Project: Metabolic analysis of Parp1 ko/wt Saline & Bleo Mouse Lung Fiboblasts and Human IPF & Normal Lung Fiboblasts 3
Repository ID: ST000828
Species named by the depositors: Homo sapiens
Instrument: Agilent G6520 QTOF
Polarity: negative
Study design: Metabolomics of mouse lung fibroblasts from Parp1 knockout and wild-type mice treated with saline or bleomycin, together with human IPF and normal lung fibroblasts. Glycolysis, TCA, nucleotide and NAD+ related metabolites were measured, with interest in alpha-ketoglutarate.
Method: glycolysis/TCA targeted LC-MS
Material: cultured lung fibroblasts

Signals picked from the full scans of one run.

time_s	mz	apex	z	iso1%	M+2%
247	359.294	4.4e3	1	32	-
247	275.168	2.8e3	-	-	-
248	367.105	2.8e3	-	-	-
249	89.024	9.7e3	-	-	-
250	71.014	2.1e3	-	-	-
251	181.070	4.5e3	-	-	-
251	143.034	2.4e3	-	-	-
252	311.294	5.8e3	1	25	-
252	367.233	1.9e3	-	-	-
253	333.277	4.3e3	1	27	-
253	357.278	4.1e3	1	24	-
254	331.263	2.9e4	1	24	-
254	113.024	5.8e3	-	-	-
254	363.209	4.6e3	-	-	-
254	355.270	3.1e3	-	-	-
255	297.277	3.6e3	-	-	-
257	328.235	2.4e4	-	-	-
257	507.295	4.8e3	1	37	-
257	365.219	3.4e3	-	-	-
258	309.279	6.7e3	-	-	-
258	509.312	2.4e3	-	-	-
259	329.247	5.2e4	1	24	-
259	463.325	7.4e3	1	31	-
259	485.307	2.2e3	-	-	-
260	310.281	2.4e3	-	-	-
260	319.251	2.3e3	1	28	-
261	327.232	1.0e5	-	-	-
261	483.294	1.5e4	-	-	-
261	161.045	3.8e3	-	-	-
261	379.249	2.8e3	-	-	-
262	284.267	6.2e4	1	13	-
263	307.262	6.5e3	-	-	-
263	312.163	1.9e3	-	-	-
265	283.264	3.3e5	-	-	-
265	295.263	3.3e3	-	-	-
266	310.149	2.9e4	-	-	-
268	484.298	4.5e3	-	-	-
269	340.211	3.0e3	-	-	-
269	319.244	1.8e3	-	-	-
270	303.232	4.5e5	1	21	-
270	305.245	3.9e4	1	18	-
270	870.556	8.1e3	1	75	-
270	461.310	4.4e3	-	-	-
270	509.307	2.1e3	1	33	-
271	341.208	4.6e3	-	-	-
272	885.549	9.3e4	1	52	17
273	130.087	1.6e5	1	8	-
273	883.533	2.1e4	1	53	-
274	281.248	1.8e5	1	20	-
274	869.552	1.5e4	-	-	-
274	481.284	2.0e3	-	-	-
275	339.207	1.1e4	-	-	-
275	872.558	2.4e3	1	40	16
276	269.248	1.3e4	1	21	-
279	121.030	3.9e3	-	-	-
280	268.234	2.3e3	-	-	-
281	301.216	5.0e4	1	22	-
282	857.518	8.1e3	1	49	20
282	435.295	4.5e3	1	25	-
282	271.229	2.4e3	-	-	-
283	279.232	5.0e4	1	21	-
284	267.232	1.1e4	1	21	-
285	277.216	6.0e3	1	21	-
286	255.232	3.1e5	1	17	2
286	351.219	3.0e3	1	28	-
286	293.184	1.8e3	-	-	-
289	151.054	1.8e3	-	-	-
292	168.066	9.4e3	1	13	-
292	251.201	4.9e3	-	-	-
292	297.245	2.9e3	1	25	-
293	242.219	3.0e3	-	-	-
294	253.216	8.7e4	1	17	-
294	249.185	3.6e3	1	23	-
295	187.006	4.2e3	-	-	-
296	241.216	1.5e4	-	-	-
296	511.299	2.0e3	-	-	-
297	157.035	2.1e3	-	-	-
298	150.050	2.9e3	-	-	-
299	311.163	2.4e3	-	-	-
299	239.201	2.2e3	-	-	-
303	555.271	1.4e4	1	32	-
304	319.227	5.6e3	1	25	16
305	228.204	5.0e3	-	-	-
305	296.134	2.8e3	-	-	-
306	243.062	5.1e3	-	-	-
306	557.285	3.9e3	-	-	-
307	510.291	4.1e3	-	-	-
309	227.201	3.0e4	-	-	-
310	225.185	3.0e3	-	-	-
311	507.271	3.3e3	-	-	-
312	531.271	4.7e3	1	30	-
312	285.101	2.3e3	-	-	-
313	483.272	2.7e3	-	-	-
314	509.287	1.4e4	-	-	-
317	353.047	8.2e3	-	-	-
318	299.257	5.6e3	-	-	-
320	213.185	4.0e3	1	20	-
321	117.074	2.7e3	-	-	-
321	483.176	2.2e3	-	-	-
322	180.059	4.1e3	-	-	-
324	482.173	6.2e3	-	-	-
324	88.040	4.4e3	-	-	-
324	150.044	2.0e3	-	-	-
326	116.071	3.2e4	-	-	-
329	136.016	1.8e3	-	-	-
330	419.114	3.1e3	-	-	-
330	151.041	2.9e3	-	-	-
332	420.108	6.6e3	-	-	-
333	418.110	1.7e4	-	-	-
333	299.201	2.6e3	-	-	-
337	239.076	1.9e4	1	12	3
338	179.055	4.8e4	-	-	-
338	248.972	1.1e4	-	-	-
340	199.169	4.4e3	-	-	-
344	114.055	8.6e3	-	-	-
344	243.065	2.0e3	-	-	-
353	344.134	2.0e3	-	-	-
355	249.034	2.8e3	-	-	-
365	185.154	1.9e3	-	-	-
367	203.082	2.3e4	1	13	-
373	293.175	3.4e3	-	-	-
374	282.084	2.9e3	-	-	-
375	147.044	3.7e3	-	-	-
377	164.071	5.8e4	-	-	-
380	165.074	7.0e3	-	-	-
395	217.020	3.8e3	-	-	-
395	249.033	3.3e3	-	-	-
396	292.071	6.4e3	-	-	-
397	242.079	7.7e3	-	-	-
398	148.043	9.1e3	-	-	-
399	294.070	2.3e3	-	-	-
400	294.068	2.5e3	-	-	-
402	171.138	3.1e3	-	-	-
405	316.115	6.0e3	-	-	-
414	217.013	3.1e3	-	-	-
419	247.040	6.9e3	-	-	-
424	249.034	3.3e3	-	-	-
424	261.057	2.9e3	1	21	-
437	261.056	2.3e3	-	-	-
438	135.031	1.6e4	-	-	-
441	217.008	3.0e3	-	-	-
444	157.123	9.1e3	-	-	-
448	217.011	2.4e3	-	-	-
450	249.033	3.2e3	-	-	-
450	193.053	1.8e3	-	-	-
462	207.069	8.2e3	1	14	-
467	172.957	2.2e3	-	-	-
470	130.052	3.4e3	-	-	-
472	143.107	4.1e3	1	16	-
474	249.034	2.1e3	-	-	-
477	175.042	1.0e4	-	-	-
477	600.321	7.1e3	1	25	7
477	285.100	2.5e3	-	-	-
478	129.055	2.7e4	-	-	-
478	165.978	5.9e3	1	13	10
478	498.288	2.2e3	-	-	-
480	599.318	2.2e4	-	-	-
481	323.106	2.8e4	1	19	7
481	245.129	3.8e3	-	-	-
481	359.082	2.3e3	1	23	39
483	343.087	1.6e4	1	21	41
483	379.247	1.9e3	-	-	-
484	329.189	1.4e4	1	23	-
484	615.229	3.7e3	-	-	-
484	137.024	2.6e3	-	-	-
486	229.134	4.7e3	1	19	-
487	307.111	6.1e4	1	17	6
488	597.302	4.4e3	1	29	-
489	619.287	8.2e3	1	40	13
489	583.326	6.4e3	1	33	-
491	370.106	1.2e4	1	18	10
493	61.988	4.7e3	-	-	-
493	571.288	2.4e3	1	29	-
494	129.088	4.1e3	-	-	-
494	187.132	2.7e3	-	-	-
494	415.215	2.6e3	-	-	-
494	353.117	1.9e3	1	35	-
497	351.217	2.9e4	1	21	-
497	414.212	1.0e4	-	-	-
498	333.206	3.4e3	1	25	-
499	387.192	7.1e3	1	26	44
499	115.040	4.0e3	-	-	-
500	353.228	2.4e3	1	26	-
501	836.542	2.8e4	1	47	-
501	834.527	2.7e4	1	51	-
502	838.556	1.5e4	1	40	14
502	157.086	2.1e3	-	-	-
502	349.201	1.8e3	1	28	-
503	171.136	2.2e3	-	-	-
506	796.540	1.9e3	1	53	-
507	810.527	2.5e4	1	51	-
508	165.055	3.9e3	1	16	-
509	812.541	1.7e4	1	45	16
509	808.512	4.0e3	1	49	-
511	383.242	4.7e3	1	26	-
511	115.075	4.2e3	-	-	-
512	171.102	3.2e3	1	22	-
512	145.087	2.4e3	-	-	-
514	131.071	5.6e3	-	-	-
515	786.527	1.7e4	1	52	-
516	784.511	2.7e3	-	-	-
518	788.542	1.8e4	1	47	15
518	774.530	1.8e3	1	53	27
520	760.512	1.5e4	1	48	16
520	758.495	2.1e3	1	44	-
521	285.099	1.9e3	-	-	-
522	371.058	2.7e3	1	32	-
524	278.152	2.3e3	-	-	-
525	206.081	3.0e3	-	-	-
526	242.175	3.3e4	1	15	2
529	303.049	2.0e3	-	-	-
535	192.066	3.4e4	1	14	-
536	448.305	4.4e3	1	29	10
537	267.073	1.3e4	-	-	-
541	247.040	5.2e3	-	-	-
542	181.069	7.1e3	-	-	-
545	180.066	6.3e4	-	-	-
545	172.097	3.1e3	-	-	-
545	261.059	2.4e3	-	-	-
551	176.038	1.4e4	1	12	6
551	181.965	2.0e3	-	-	-
553	228.160	2.0e3	-	-	-
562	217.003	3.3e3	-	-	-
564	121.030	3.5e3	-	-	-
564	250.024	1.9e3	-	-	-
566	874.093	5.4e3	-	-	-
566	374.035	2.2e3	-	-	-
567	751.075	3.2e3	1	22	19
567	876.091	2.5e3	-	-	-
568	124.007	3.9e5	1	4	5
568	251.019	2.7e3	-	-	-
568	787.034	2.5e3	-	-	-
568	190.053	2.5e3	-	-	-
568	771.059	2.4e3	-	-	-
569	499.049	1.8e4	1	17	21
569	624.064	5.6e3	1	20	27
569	521.030	4.4e3	1	16	-
570	249.021	2.4e4	-	-	-
570	271.003	1.1e4	-	-	-
570	749.078	7.8e3	1	26	-
570	537.004	4.8e3	-	-	-
570	79.957	2.2e3	-	-	-
570	912.048	2.1e3	-	-	-
573	286.977	8.5e3	-	-	-
577	288.975	2.0e3	-	-	-
579	178.050	3.3e3	-	-	-
582	369.227	2.4e3	-	-	-
583	292.057	2.7e3	-	-	-
584	166.017	9.1e3	-	-	-
585	308.032	2.3e3	-	-	-
589	285.100	1.8e3	-	-	-
591	74.024	4.6e3	-	-	-
591	222.043	2.4e3	-	-	-
592	118.050	3.1e4	-	-	-
596	215.025	2.3e3	-	-	-
602	286.101	1.9e3	-	-	-
604	329.086	4.0e3	-	-	-
606	128.036	1.2e4	-	-	-
607	227.066	2.3e3	-	-	-
609	313.112	5.2e3	1	15	-
609	256.235	2.3e3	-	-	-
611	220.993	1.9e3	-	-	-
612	127.050	3.0e4	-	-	-
612	109.040	3.6e3	-	-	-
613	203.020	7.2e3	1	11	38
614	145.061	3.7e5	1	7	-
614	218.993	4.5e3	-	-	-
620	896.016	2.9e3	-	-	-
620	220.991	2.0e3	-	-	-
626	217.003	4.1e3	-	-	-
628	249.031	3.3e3	-	-	-
642	328.150	2.4e3	-	-	-
644	217.005	3.5e3	-	-	-
646	261.056	4.3e3	-	-	-
649	247.040	1.4e4	1	13	-
651	208.934	1.9e3	-	-	-
652	249.036	5.7e3	-	-	-
653	154.061	4.6e4	1	8	1
653	217.118	3.0e3	-	-	-
654	202.052	1.6e4	-	-	-
654	216.067	5.1e3	-	-	-
654	304.096	2.2e3	-	-	-
655	309.081	4.1e3	1	26	-
655	270.973	2.7e3	-	-	-
655	286.934	2.1e3	-	-	-
655	140.012	2.1e3	-	-	-
656	293.033	1.4e4	1	16	-
656	148.990	6.7e3	-	-	-
656	201.055	3.8e3	-	-	-
656	280.978	2.4e3	-	-	-
656	186.111	1.8e3	-	-	-
657	221.011	7.4e4	1	12	7
657	298.989	2.9e4	1	18	12
657	402.962	1.8e3	1	20	30
658	524.297	2.2e4	1	27	7
658	148.989	6.9e3	-	-	-
658	140.009	1.8e3	-	-	-
659	131.045	1.7e4	1	6	-
659	113.034	3.6e3	-	-	-
660	214.048	3.3e4	1	11	-
661	115.020	4.5e3	-	-	-
661	114.021	3.3e3	-	-	-
661	272.005	2.5e3	-	-	-
662	1010.025	6.9e4	1	21	5
662	186.045	1.8e4	-	-	-
662	146.982	2.4e3	-	-	-
662	910.030	2.3e3	1	25	-
663	187.040	8.9e4	1	7	-
663	186.044	2.0e4	-	-	-
665	89.023	2.3e3	-	-	-
666	201.038	2.8e3	-	-	-
668	171.027	2.5e3	-	-	-
669	190.070	4.2e3	1	12	-
669	181.048	3.5e3	1	15	-
669	522.281	2.1e3	-	-	-
671	137.035	5.9e3	-	-	-
672	160.060	3.7e3	-	-	-
673	199.073	2.3e3	-	-	-
675	189.040	4.3e3	-	-	-
675	322.076	1.9e3	-	-	-
676	254.079	7.1e3	-	-	-
676	256.076	2.8e3	-	-	-
678	218.102	8.5e4	1	11	2
679	146.080	4.1e3	-	-	-
681	437.211	1.9e3	-	-	-
686	128.034	1.8e5	-	-	-
686	130.040	1.9e3	-	-	-
687	279.059	2.2e3	-	-	-
688	185.994	4.6e3	-	-	-
689	129.038	1.1e4	-	-	-
690	340.105	2.0e3	-	-	-
695	249.029	2.0e3	-	-	-
695	301.056	1.9e3	1	27	-
699	185.022	4.8e3	-	-	-
700	146.045	1.3e4	-	-	-
703	192.034	2.2e3	-	-	-
707	217.082	4.6e3	-	-	-
710	187.072	1.6e4	1	12	-
711	173.056	2.7e3	1	15	-
721	135.029	6.7e3	1	8	-
743	362.978	2.4e3	-	-	-
745	116.971	9.4e3	-	-	-
748	304.939	2.1e3	-	-	-
749	92.927	2.5e3	-	-	-
754	320.973	2.0e3	-	-	-
755	246.980	3.3e3	-	-	-
756	173.103	4.2e3	-	-	-
756	181.008	3.3e3	-	-	-
756	410.985	2.0e3	-	-	-
758	223.019	7.1e3	-	-	-
759	142.020	5.3e3	-	-	-
759	304.937	2.3e3	-	-	-
760	345.013	3.3e3	-	-	-
761	263.012	2.1e3	-	-	-
762	245.042	5.3e3	-	-	-
763	328.983	2.5e3	-	-	-
763	280.975	2.1e3	-	-	-
763	222.936	1.9e3	-	-	-
765	247.037	1.8e3	-	-	-
765	131.081	1.8e3	-	-	-
767	118.969	3.5e3	-	-	-
769	59.014	2.3e4	-	-	-
770	141.016	1.0e5	-	-	-
770	387.023	4.7e3	-	-	-
772	195.050	3.0e4	1	8	3
772	305.021	8.7e3	1	13	-
785	217.003	4.4e3	-	-	-
786	304.938	1.8e3	-	-	-
791	157.122	1.8e3	-	-	-
792	706.992	1.9e3	-	-	-
800	273.127	5.0e3	2	34	-
802	176.983	4.5e3	-	-	-
803	151.026	3.4e3	1	14	-
822	152.938	2.3e3	-	-	-
836	241.010	2.1e3	-	-	-
837	256.235	2.0e3	-	-	-
846	145.097	6.5e3	1	12	-
848	333.058	4.2e3	1	16	-
856	287.051	5.4e3	1	15	-
864	167.020	2.2e3	-	-	-
866	232.923	1.9e3	-	-	-
878	189.988	2.8e3	-	-	-
879	132.029	2.1e4	-	-	-
879	154.011	3.4e3	-	-	-
879	247.040	3.2e3	-	-	-
879	211.969	1.8e3	-	-	-
884	301.064	3.5e3	1	15	-
890	129.036	2.3e3	-	-	-
891	853.116	1.9e3	-	-	-
892	204.004	1.5e4	1	7	34
892	359.043	7.6e3	-	-	-
892	331.053	3.3e3	-	-	-
892	228.047	2.9e3	-	-	-
892	102.055	2.9e3	-	-	-
892	528.078	1.9e3	-	-	-
893	146.045	2.8e5	1	6	1
893	315.080	3.2e4	1	13	3
893	128.034	3.1e4	-	-	-
893	168.027	2.5e4	1	8	-
893	337.062	1.4e4	1	13	-
